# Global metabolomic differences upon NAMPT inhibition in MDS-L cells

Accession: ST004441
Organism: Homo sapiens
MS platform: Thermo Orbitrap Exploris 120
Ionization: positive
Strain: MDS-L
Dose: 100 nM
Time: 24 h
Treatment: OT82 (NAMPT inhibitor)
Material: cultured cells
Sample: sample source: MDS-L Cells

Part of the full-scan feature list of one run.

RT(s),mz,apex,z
75,449.791,3.4e4,-
75,484.828,3.3e4,-
75,142.050,2.7e4,-
75,485.812,3.7e5,1
75,273.891,7.2e4,-
75,101.012,7.0e4,-
75,264.943,6.7e4,-
75,481.817,5.0e4,-
75,146.982,3.4e4,-
75,265.886,2.8e4,-
75,176.954,2.6e4,-
75,131.082,2.8e4,-
76,107.020,4.2e4,-
76,70.013,4.1e5,-
76,87.004,2.2e5,-
76,73.532,1.5e5,-
76,130.905,1.0e5,-
76,143.040,9.6e4,-
76,165.983,3.7e4,-
76,91.054,3.0e4,-
76,354.932,2.6e4,-
76,101.096,1.8e5,-
76,129.055,6.7e4,-
76,169.998,5.1e4,-
76,167.999,5.9e4,-
77,90.507,4.6e5,-
77,159.965,1.3e5,-
77,71.029,8.0e4,-
77,161.970,7.6e4,-
77,238.431,7.3e4,-
77,208.944,5.4e4,-
77,183.988,3.4e4,-
77,158.003,3.6e5,-
77,236.939,2.0e5,-
77,465.806,7.3e4,-
77,527.834,5.1e4,-
77,99.034,4.5e4,-
77,466.817,4.4e4,-
77,177.477,4.2e4,-
77,155.975,3.1e4,-
77,99.531,3.3e5,-
77,130.008,8.0e4,-
77,120.027,4.1e4,-
77,249.957,3.0e4,-
78,114.972,4.0e5,-
78,210.933,8.8e4,-
78,201.973,3.0e4,-
78,113.035,2.6e4,-
78,200.972,2.6e5,-
78,176.013,9.6e4,-
78,96.961,6.4e4,-
78,226.954,6.1e4,-
78,317.900,5.9e4,-
78,299.889,5.0e4,-
78,175.977,4.9e4,-
78,189.959,4.4e4,-
78,199.996,3.4e4,-
78,261.891,3.3e4,-
78,189.008,3.3e4,-
78,264.381,3.2e4,-
78,480.833,2.7e4,-
78,77.999,1.4e5,-
78,117.935,4.8e4,-
78,177.975,3.6e4,-
78,230.918,2.7e4,-
79,87.081,4.5e5,-
79,143.959,5.8e4,-
79,83.536,1.2e5,-
79,101.012,7.6e4,-
79,98.060,3.3e4,-
79,331.916,3.1e4,-
79,167.013,1.1e5,-
79,207.985,4.4e4,-
79,132.004,4.1e4,-
79,167.055,3.8e4,-
80,120.024,6.2e4,-
80,140.962,3.6e4,-
81,102.553,4.4e4,-
81,88.004,5.9e4,-
81,110.522,7.8e4,-
81,92.522,5.4e4,-
81,183.988,2.9e4,-
81,127.075,2.6e4,-
81,125.986,2.2e5,-
81,90.009,1.1e5,-
81,135.081,5.9e4,-
81,101.012,5.6e4,-
81,101.060,5.3e4,-
81,244.430,3.5e4,-
81,273.949,3.1e4,-
81,122.019,3.0e4,-
82,139.982,5.8e4,-
82,93.034,3.6e4,-
82,133.050,3.6e4,-
82,128.971,3.4e4,-
82,160.966,3.0e4,-
82,162.967,6.6e4,-
82,87.044,4.1e4,-
82,146.982,3.4e4,-
82,145.954,3.2e4,-
82,128.904,1.3e5,-
82,330.163,1.1e5,-
83,83.086,7.1e4,-
83,253.435,4.4e4,-
83,139.963,4.1e4,-
83,163.965,3.1e4,-
83,101.060,4.4e4,-
83,102.509,4.4e4,-
83,180.990,3.4e4,-
83,140.070,2.6e4,-
84,112.520,4.7e4,-
84,122.068,4.3e4,-
84,86.506,3.0e4,-
84,143.997,9.6e4,-
84,76.039,7.0e4,-
84,110.542,1.1e5,-
84,254.949,9.7e4,-
84,151.035,8.6e4,-
84,150.014,8.0e4,-
84,445.120,6.1e4,-
84,120.027,4.0e4,-
84,371.101,3.5e4,-
85,224.063,2.6e4,-
85,183.988,3.2e4,-
86,88.023,1.1e5,-
86,283.263,5.6e4,-
86,140.070,2.6e4,-
86,120.081,1.9e5,-
86,96.553,2.7e4,-
87,110.522,7.2e4,-
87,128.019,3.8e4,-
87,112.520,5.1e4,-
88,91.028,1.4e5,-
88,83.038,1.1e5,-
88,170.488,2.6e4,-
88,83.039,4.7e4,-
89,73.065,6.3e4,-
89,101.012,4.8e4,-
89,159.969,2.5e5,-
89,162.998,7.9e4,-
89,172.996,2.9e4,-
90,178.086,4.1e4,-
90,343.212,3.8e5,-
90,129.055,7.0e4,-
90,186.076,3.5e4,-
90,113.528,9.4e4,-
90,110.522,6.0e4,-
90,153.959,2.7e4,-
90,90.028,2.6e4,-
91,101.012,5.8e4,-
91,82.022,4.7e4,-
91,167.977,2.6e4,-
91,112.520,5.2e4,-
91,92.504,2.6e4,-
92,84.081,1.2e5,-
92,606.921,7.4e4,-
92,101.012,5.8e4,-
92,276.897,3.2e4,-
93,110.522,6.6e4,-
93,298.082,3.0e4,-
94,90.009,9.8e4,-
94,255.376,8.8e4,-
94,119.030,2.6e4,-
94,146.982,3.1e4,-
95,115.050,3.2e4,-
95,252.886,2.9e4,-
95,273.891,6.0e4,-
95,291.378,4.2e4,-
95,292.376,1.5e5,-
95,186.993,1.1e5,-
95,266.884,9.2e4,-
95,174.977,6.5e4,-
95,154.967,6.1e4,-
95,146.053,5.5e4,-
95,259.402,5.1e4,-
95,246.370,2.6e4,-
96,159.962,9.9e4,-
96,172.996,3.0e4,-
96,299.062,5.2e4,-
96,135.945,3.8e4,-
96,264.381,2.9e4,-
96,146.982,2.7e4,-
96,99.044,8.4e4,-
96,183.988,2.6e4,-
96,223.064,1.2e5,-
97,102.092,5.5e4,-
97,190.993,2.6e4,-
97,115.039,1.0e5,-
97,110.522,5.7e4,-
97,182.962,6.0e4,-
98,146.982,3.7e4,-
99,224.128,4.1e4,-
99,126.055,1.4e5,-
99,143.034,1.1e5,-
99,163.060,4.4e4,-
99,79.498,2.6e4,-
100,129.055,5.4e4,-
100,163.940,5.2e4,-
100,117.055,9.0e4,-
100,177.972,2.6e4,-
